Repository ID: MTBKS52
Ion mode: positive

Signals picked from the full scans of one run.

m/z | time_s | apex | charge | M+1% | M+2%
136.027 | 918 | 1.3e1 | - | - | -
622.628 | 918 | 3.4e1 | - | - | -
636.656 | 918 | 3.4e1 | - | - | -
422.357 | 918 | 1.7e1 | - | - | -
306.902 | 918 | 1.2e1 | - | - | -
590.562 | 919 | 3.5e1 | - | - | -
117.962 | 919 | 3.4e1 | - | - | -
637.644 | 919 | 1.9e1 | - | - | -
635.635 | 919 | 1.7e1 | - | - | -
509.500 | 919 | 1.7e1 | - | - | -
666.692 | 919 | 1.6e1 | - | - | -
575.528 | 919 | 1.5e1 | - | - | -
495.480 | 919 | 1.4e1 | - | - | -
687.667 | 919 | 1.3e1 | - | - | -
447.256 | 919 | 1.2e1 | - | - | -
566.570 | 919 | 3.6e1 | 1 | 54 | -
508.487 | 919 | 3.4e1 | - | - | -
582.605 | 919 | 3.2e1 | - | - | -
565.555 | 919 | 2.1e1 | - | - | -
595.596 | 919 | 1.9e1 | - | - | -
927.238 | 919 | 1.7e1 | - | - | -
185.987 | 919 | 1.6e1 | - | - | -
128.955 | 919 | 1.6e1 | - | - | -
301.899 | 919 | 1.0e1 | - | - | -
146.984 | 920 | 2.7e1 | - | - | -
544.479 | 920 | 1.9e1 | - | - | -
224.992 | 920 | 1.6e1 | - | - | -
715.198 | 920 | 1.4e1 | - | - | -
109.521 | 920 | 1.1e1 | - | - | -
159.970 | 920 | 1.0e1 | - | - | -
647.439 | 920 | 1.0e1 | - | - | -
538.541 | 920 | 4.5e1 | - | - | -
101.010 | 920 | 3.8e1 | - | - | -
245.886 | 920 | 3.7e1 | - | - | -
496.492 | 920 | 3.6e1 | - | - | -
510.500 | 920 | 3.5e1 | - | - | -
589.557 | 920 | 1.1e1 | - | - | -
142.993 | 921 | 4.3e1 | - | - | -
618.600 | 921 | 3.9e1 | - | - | -
644.610 | 921 | 2.2e1 | - | - | -
553.549 | 921 | 2.0e1 | - | - | -
480.454 | 921 | 1.8e1 | - | - | -
113.520 | 921 | 1.2e1 | - | - | -
665.691 | 921 | 1.2e1 | - | - | -
304.907 | 921 | 1.2e1 | - | - | -
552.556 | 921 | 4.6e1 | - | - | -
524.516 | 921 | 4.1e1 | - | - | -
662.655 | 921 | 2.7e1 | - | - | -
586.527 | 921 | 2.2e1 | - | - | -
600.546 | 921 | 1.9e1 | - | - | -
661.653 | 921 | 1.7e1 | - | - | -
137.965 | 921 | 1.5e1 | - | - | -
112.088 | 921 | 1.4e1 | - | - | -
478.438 | 921 | 1.2e1 | - | - | -
608.614 | 922 | 3.4e1 | - | - | -
546.505 | 922 | 2.8e1 | - | - | -
498.505 | 922 | 2.7e1 | - | - | -
482.471 | 922 | 2.1e1 | - | - | -
663.666 | 922 | 2.1e1 | - | - | -
688.668 | 922 | 1.9e1 | - | - | -
525.526 | 922 | 1.8e1 | - | - | -
511.517 | 922 | 1.6e1 | - | - | -
611.629 | 922 | 1.6e1 | - | - | -
354.935 | 922 | 1.2e1 | - | - | -
102.510 | 922 | 1.1e1 | - | - | -
634.634 | 922 | 3.1e1 | - | - | -
607.607 | 922 | 2.6e1 | - | - | -
686.665 | 922 | 1.4e1 | - | - | -
533.483 | 922 | 1.1e1 | - | - | -
538.531 | 923 | 4.2e1 | - | - | -
284.914 | 923 | 3.4e1 | - | - | -
156.993 | 923 | 2.6e1 | - | - | -
640.591 | 923 | 2.0e1 | - | - | -
514.533 | 923 | 1.2e1 | - | - | -
147.950 | 923 | 1.0e1 | - | - | -
548.512 | 923 | 3.3e1 | - | - | -
577.557 | 923 | 2.3e1 | - | - | -
428.304 | 923 | 2.3e1 | - | - | -
102.129 | 923 | 1.8e1 | - | - | -
170.100 | 923 | 1.3e1 | - | - | -
171.148 | 923 | 1.2e1 | - | - | -
684.643 | 923 | 1.1e1 | - | - | -
604.575 | 924 | 3.0e1 | - | - | -
630.602 | 924 | 2.2e1 | - | - | -
644.629 | 924 | 2.1e1 | - | - | -
523.518 | 924 | 1.9e1 | - | - | -
583.606 | 924 | 1.8e1 | - | - | -
676.662 | 924 | 1.7e1 | - | - | -
597.618 | 924 | 1.6e1 | - | - | -
714.676 | 924 | 1.3e1 | - | - | -
125.973 | 924 | 1.3e1 | - | - | -
188.980 | 924 | 1.3e1 | - | - | -
195.993 | 924 | 1.0e1 | - | - | -
383.275 | 924 | 5.1e1 | - | - | -
241.887 | 924 | 4.4e1 | - | - | -
602.565 | 924 | 3.3e1 | - | - | -
245.883 | 924 | 3.2e1 | - | - | -
693.622 | 924 | 2.1e1 | - | - | -
125.978 | 924 | 1.1e1 | - | - | -
142.991 | 925 | 5.0e1 | - | - | -
534.504 | 925 | 4.0e1 | 1 | 45 | -
241.891 | 925 | 3.1e1 | - | - | -
114.018 | 925 | 2.5e1 | - | - | -
621.619 | 925 | 2.2e1 | - | - | -
693.638 | 925 | 2.1e1 | - | - | -
614.558 | 925 | 2.0e1 | - | - | -
698.670 | 925 | 1.2e1 | - | - | -
178.999 | 925 | 1.0e1 | - | - | -
592.583 | 925 | 4.7e1 | 1 | 46 | -
648.634 | 925 | 3.4e1 | - | - | -
559.381 | 925 | 2.3e1 | - | - | -
167.988 | 925 | 1.7e1 | - | - | -
530.473 | 925 | 1.4e1 | - | - | -
512.515 | 926 | 2.7e1 | - | - | -
549.523 | 926 | 2.4e1 | - | - | -
674.668 | 926 | 2.1e1 | - | - | -
553.547 | 926 | 2.0e1 | - | - | -
665.697 | 926 | 1.7e1 | - | - | -
643.597 | 926 | 1.1e1 | - | - | -
560.517 | 926 | 3.1e1 | - | - | -
556.574 | 926 | 2.2e1 | - | - | -
575.540 | 926 | 2.0e1 | - | - | -
457.359 | 926 | 1.4e1 | - | - | -
547.494 | 926 | 1.4e1 | - | - | -
159.973 | 926 | 1.0e1 | - | - | -
140.961 | 927 | 2.4e1 | - | - | -
652.676 | 927 | 2.7e1 | - | - | -
286.906 | 927 | 2.3e1 | - | - | -
515.354 | 927 | 2.2e1 | - | - | -
927.257 | 927 | 1.6e1 | - | - | -
142.961 | 927 | 1.5e1 | - | - | -
582.597 | 928 | 3.5e1 | - | - | -
506.478 | 928 | 3.0e1 | - | - | -
563.538 | 928 | 2.6e1 | - | - | -
590.569 | 928 | 4.8e1 | - | - | -
622.624 | 928 | 4.2e1 | - | - | -
496.489 | 928 | 3.0e1 | - | - | -
117.964 | 928 | 2.1e1 | - | - | -
136.027 | 928 | 1.4e1 | - | - | -
617.589 | 928 | 1.4e1 | - | - | -
562.533 | 929 | 4.0e1 | - | - | -
522.504 | 929 | 3.6e1 | - | - | -
588.545 | 929 | 3.5e1 | - | - | -
646.628 | 929 | 3.0e1 | - | - | -
520.483 | 929 | 2.9e1 | - | - | -
146.980 | 929 | 2.5e1 | - | - | -
158.964 | 929 | 2.3e1 | - | - | -
186.148 | 929 | 1.8e1 | - | - | -
651.659 | 929 | 1.6e1 | - | - | -
547.524 | 929 | 1.5e1 | - | - | -
602.568 | 930 | 2.6e1 | - | - | -
600.553 | 930 | 2.5e1 | - | - | -
537.522 | 930 | 2.5e1 | - | - | -
609.627 | 930 | 2.2e1 | - | - | -
525.520 | 930 | 2.0e1 | - | - | -
586.528 | 930 | 2.0e1 | - | - | -
649.641 | 930 | 2.0e1 | - | - | -
680.692 | 930 | 1.7e1 | - | - | -
656.618 | 930 | 1.6e1 | - | - | -
658.635 | 930 | 2.6e1 | - | - | -
546.510 | 930 | 2.4e1 | - | - | -
140.962 | 930 | 2.2e1 | - | - | -
541.560 | 930 | 2.2e1 | - | - | -
570.606 | 930 | 2.0e1 | - | - | -
558.502 | 930 | 1.6e1 | - | - | -
654.596 | 930 | 1.6e1 | - | - | -
665.678 | 930 | 1.5e1 | - | - | -
185.992 | 930 | 1.4e1 | - | - | -
639.676 | 930 | 1.3e1 | - | - | -
124.967 | 930 | 1.3e1 | - | - | -
689.680 | 930 | 1.0e1 | - | - | -
606.591 | 931 | 4.6e1 | - | - | -
165.992 | 931 | 4.6e1 | - | - | -
578.562 | 931 | 4.2e1 | - | - | -
560.523 | 931 | 2.7e1 | - | - | -
544.506 | 931 | 1.8e1 | - | - | -
478.446 | 931 | 1.5e1 | - | - | -
183.963 | 931 | 1.1e1 | - | - | -
620.622 | 931 | 4.5e1 | - | - | -
554.564 | 931 | 4.2e1 | - | - | -
624.652 | 931 | 4.1e1 | - | - | -
638.659 | 931 | 2.5e1 | - | - | -
653.687 | 931 | 1.9e1 | - | - | -
286.902 | 931 | 1.8e1 | - | - | -
523.502 | 931 | 1.5e1 | - | - | -
185.115 | 931 | 1.2e1 | - | - | -
532.493 | 932 | 2.2e1 | - | - | -
700.678 | 932 | 1.6e1 | - | - | -
186.985 | 932 | 4.7e1 | - | - | -
630.606 | 932 | 3.0e1 | - | - | -
553.559 | 932 | 2.4e1 | - | - | -
487.382 | 932 | 1.2e1 | - | - | -
178.992 | 932 | 1.0e1 | - | - | -
676.691 | 933 | 2.6e1 | - | - | -
506.473 | 933 | 2.4e1 | - | - | -
542.558 | 933 | 2.3e1 | - | - | -
555.581 | 933 | 1.9e1 | - | - | -
561.525 | 933 | 1.7e1 | - | - | -
715.196 | 933 | 1.4e1 | - | - | -
587.523 | 933 | 1.4e1 | - | - | -
486.495 | 933 | 1.3e1 | - | - | -
122.968 | 933 | 1.0e1 | - | - | -
534.503 | 933 | 3.7e1 | - | - | -
676.672 | 933 | 3.3e1 | - | - | -
688.680 | 933 | 1.9e1 | - | - | -
642.599 | 933 | 1.8e1 | - | - | -
663.670 | 933 | 1.7e1 | - | - | -
694.693 | 933 | 1.4e1 | - | - | -
427.300 | 934 | 3.8e1 | - | - | -
632.615 | 934 | 3.5e1 | - | - | -
638.646 | 934 | 2.3e1 | - | - | -
110.519 | 934 | 1.6e1 | - | - | -
661.651 | 934 | 1.2e1 | - | - | -
657.638 | 934 | 1.2e1 | - | - | -
574.536 | 934 | 3.4e1 | - | - | -
142.994 | 934 | 3.4e1 | - | - | -
553.550 | 934 | 2.6e1 | - | - | -
586.521 | 934 | 2.1e1 | - | - | -
718.718 | 934 | 1.9e1 | - | - | -
112.973 | 934 | 1.4e1 | - | - | -
422.360 | 934 | 1.2e1 | - | - | -
635.632 | 935 | 2.6e1 | - | - | -
572.528 | 935 | 2.5e1 | - | - | -
163.992 | 935 | 2.3e1 | - | - | -
612.640 | 935 | 2.2e1 | - | - | -
645.619 | 935 | 1.3e1 | - | - | -
186.157 | 935 | 1.3e1 | - | - | -
675.642 | 935 | 1.2e1 | - | - | -
500.521 | 935 | 1.2e1 | - | - | -
712.686 | 935 | 1.0e1 | - | - | -
102.509 | 935 | 1.0e1 | - | - | -
588.552 | 935 | 3.9e1 | - | - | -
510.501 | 935 | 3.6e1 | - | - | -
632.627 | 935 | 3.4e1 | - | - | -
165.995 | 935 | 3.4e1 | - | - | -
614.559 | 935 | 2.6e1 | - | - | -
607.598 | 935 | 2.5e1 | - | - | -
484.483 | 935 | 2.2e1 | - | - | -
511.502 | 935 | 2.1e1 | - | - | -
523.514 | 935 | 2.0e1 | - | - | -
555.571 | 935 | 1.7e1 | - | - | -
513.517 | 935 | 1.5e1 | - | - | -
110.523 | 935 | 1.4e1 | - | - | -
470.470 | 935 | 1.3e1 | - | - | -
101.965 | 935 | 1.1e1 | - | - | -
636.636 | 936 | 4.1e1 | - | - | -
608.604 | 936 | 3.8e1 | - | - | -
602.562 | 936 | 3.4e1 | - | - | -
616.596 | 936 | 2.7e1 | - | - | -
156.990 | 936 | 1.6e1 | - | - | -
499.511 | 936 | 1.2e1 | - | - | -
550.530 | 936 | 4.9e1 | - | - | -
534.510 | 936 | 3.6e1 | - | - | -
662.674 | 936 | 2.8e1 | - | - | -
619.593 | 936 | 2.5e1 | - | - | -
542.568 | 936 | 1.8e1 | - | - | -
154.981 | 936 | 1.6e1 | - | - | -
703.692 | 936 | 1.3e1 | - | - | -
157.085 | 936 | 1.3e1 | - | - | -
554.572 | 937 | 3.7e1 | - | - | -
549.527 | 937 | 1.9e1 | - | - | -
185.989 | 937 | 1.3e1 | - | - | -
536.518 | 937 | 5.1e1 | - | - | -
590.556 | 937 | 4.7e1 | - | - | -
593.582 | 937 | 2.7e1 | - | - | -
628.583 | 937 | 1.9e1 | - | - | -
100.959 | 937 | 1.9e1 | - | - | -
492.459 | 937 | 1.9e1 | - | - | -
149.026 | 937 | 1.1e1 | - | - | -
111.973 | 938 | 1.6e1 | - | - | -
535.507 | 938 | 1.6e1 | - | - | -
665.684 | 938 | 1.4e1 | - | - | -
603.550 | 938 | 1.4e1 | - | - | -
504.446 | 938 | 1.3e1 | - | - | -
109.520 | 938 | 1.2e1 | - | - | -
244.889 | 938 | 1.1e1 | - | - | -
634.626 | 938 | 4.5e1 | - | - | -
616.585 | 938 | 3.3e1 | - | - | -
482.471 | 938 | 2.8e1 | - | - | -
539.546 | 938 | 2.6e1 | - | - | -
140.964 | 938 | 2.3e1 | - | - | -
623.639 | 938 | 2.3e1 | - | - | -
682.651 | 938 | 1.7e1 | - | - | -
313.910 | 938 | 1.2e1 | - | - | -
646.621 | 939 | 3.8e1 | - | - | -
579.568 | 939 | 3.2e1 | - | - | -
494.477 | 939 | 2.9e1 | - | - | -
284.909 | 939 | 2.8e1 | - | - | -
702.694 | 939 | 1.5e1 | - | - | -
687.670 | 939 | 1.3e1 | - | - | -
224.994 | 939 | 1.1e1 | - | - | -
406.333 | 939 | 4.7e1 | - | - | -
145.956 | 939 | 3.8e1 | - | - | -
512.521 | 939 | 2.8e1 | - | - | -
600.547 | 939 | 2.4e1 | - | - | -
700.669 | 939 | 1.8e1 | - | - | -
112.085 | 939 | 1.4e1 | - | - | -
128.956 | 939 | 1.1e1 | - | - | -
520.487 | 940 | 3.1e1 | - | - | -
621.625 | 940 | 2.8e1 | - | - | -
686.655 | 940 | 2.1e1 | - | - | -
507.276 | 940 | 1.7e1 | - | - | -
286.903 | 940 | 1.6e1 | - | - | -
125.970 | 940 | 1.1e1 | - | - | -
548.519 | 940 | 4.5e1 | - | - | -
596.613 | 940 | 4.5e1 | - | - | -
141.990 | 940 | 4.3e1 | - | - | -
427.306 | 940 | 2.9e1 | - | - | -
101.011 | 940 | 2.6e1 | - | - | -
684.653 | 940 | 1.6e1 | - | - | -
650.674 | 941 | 3.0e1 | - | - | -
514.533 | 941 | 1.5e1 | - | - | -
156.993 | 941 | 1.3e1 | - | - | -
593.580 | 941 | 3.0e1 | - | - | -
563.540 | 941 | 2.9e1 | - | - | -
688.680 | 941 | 2.4e1 | - | - | -
611.631 | 941 | 2.3e1 | - | - | -
302.893 | 941 | 1.0e1 | - | - | -
115.964 | 942 | 3.0e1 | - | - | -
686.668 | 942 | 2.5e1 | - | - | -
518.475 | 942 | 2.1e1 | - | - | -
615.568 | 942 | 1.8e1 | - | - | -
544.489 | 942 | 1.8e1 | - | - | -
504.451 | 942 | 1.5e1 | - | - | -
551.540 | 942 | 2.6e1 | - | - | -
645.611 | 942 | 2.2e1 | - | - | -
497.479 | 942 | 1.9e1 | - | - | -
715.195 | 942 | 1.8e1 | - | - | -
524.526 | 943 | 4.5e1 | 1 | 45 | -
610.619 | 943 | 3.7e1 | - | - | -
635.641 | 943 | 2.7e1 | - | - | -
569.589 | 943 | 2.0e1 | - | - | -
158.964 | 943 | 1.9e1 | - | - | -
484.492 | 943 | 1.8e1 | - | - | -
407.337 | 943 | 1.7e1 | - | - | -
339.353 | 943 | 1.3e1 | - | - | -
136.023 | 943 | 1.2e1 | - | - | -
648.654 | 943 | 4.3e1 | - | - | -
241.884 | 943 | 3.2e1 | - | - | -
617.432 | 943 | 2.9e1 | - | - | -
603.565 | 943 | 1.8e1 | - | - | -
284.915 | 943 | 1.8e1 | - | - | -
183.967 | 943 | 1.3e1 | - | - | -
660.641 | 944 | 2.9e1 | - | - | -
101.008 | 944 | 2.5e1 | - | - | -
555.574 | 944 | 2.5e1 | - | - | -
652.684 | 944 | 2.3e1 | - | - | -
654.589 | 944 | 1.6e1 | - | - | -
124.965 | 944 | 1.1e1 | - | - | -
223.990 | 944 | 4.9e1 | - | - | -
646.634 | 944 | 3.6e1 | - | - | -
546.504 | 944 | 3.2e1 | - | - | -
229.145 | 944 | 2.1e1 | - | - | -
494.810 | 944 | 1.9e1 | - | - | -
509.486 | 944 | 1.8e1 | - | - | -
570.601 | 944 | 1.8e1 | - | - | -
186.151 | 944 | 1.4e1 | - | - | -
456.460 | 944 | 1.3e1 | - | - | -
619.598 | 945 | 3.0e1 | - | - | -
609.615 | 945 | 2.5e1 | - | - | -
631.595 | 945 | 1.6e1 | - | - | -
182.187 | 945 | 1.0e1 | - | - | -
579.570 | 945 | 3.6e1 | - | - | -
644.614 | 945 | 3.2e1 | - | - | -
630.603 | 945 | 3.0e1 | - | - | -
672.640 | 945 | 2.5e1 | - | - | -
605.578 | 945 | 2.3e1 | - | - | -
558.503 | 945 | 1.9e1 | - | - | -
677.689 | 945 | 1.7e1 | - | - | -
495.462 | 945 | 1.1e1 | - | - | -
722.728 | 945 | 1.1e1 | - | - | -
421.335 | 945 | 1.0e1 | - | - | -
632.617 | 946 | 4.6e1 | 1 | 40 | -
529.383 | 946 | 3.6e1 | - | - | -
527.533 | 946 | 2.2e1 | - | - | -
547.497 | 946 | 1.9e1 | - | - | -
714.687 | 946 | 1.5e1 | - | - | -
530.473 | 946 | 1.4e1 | - | - | -
497.499 | 946 | 1.2e1 | - | - | -
556.572 | 946 | 2.2e1 | - | - | -
541.555 | 946 | 2.1e1 | - | - | -
613.542 | 946 | 1.5e1 | - | - | -
524.519 | 947 | 4.7e1 | - | - | -
539.536 | 947 | 2.9e1 | - | - | -
537.518 | 947 | 2.4e1 | - | - | -
629.592 | 947 | 1.0e1 | - | - | -
602.565 | 947 | 4.4e1 | - | - | -
573.408 | 947 | 4.0e1 | - | - | -
510.506 | 947 | 3.8e1 | - | - | -
534.512 | 947 | 3.6e1 | - | - | -
526.533 | 947 | 3.3e1 | - | - | -
574.528 | 947 | 3.2e1 | - | - | -
586.537 | 947 | 2.8e1 | - | - | -
215.128 | 947 | 1.7e1 | - | - | -
226.954 | 947 | 1.4e1 | - | - | -
105.958 | 947 | 1.1e1 | - | - | -
540.550 | 948 | 4.8e1 | - | - | -
674.663 | 948 | 3.3e1 | - | - | -
498.497 | 948 | 2.8e1 | - | - | -
637.647 | 948 | 2.6e1 | - | - | -
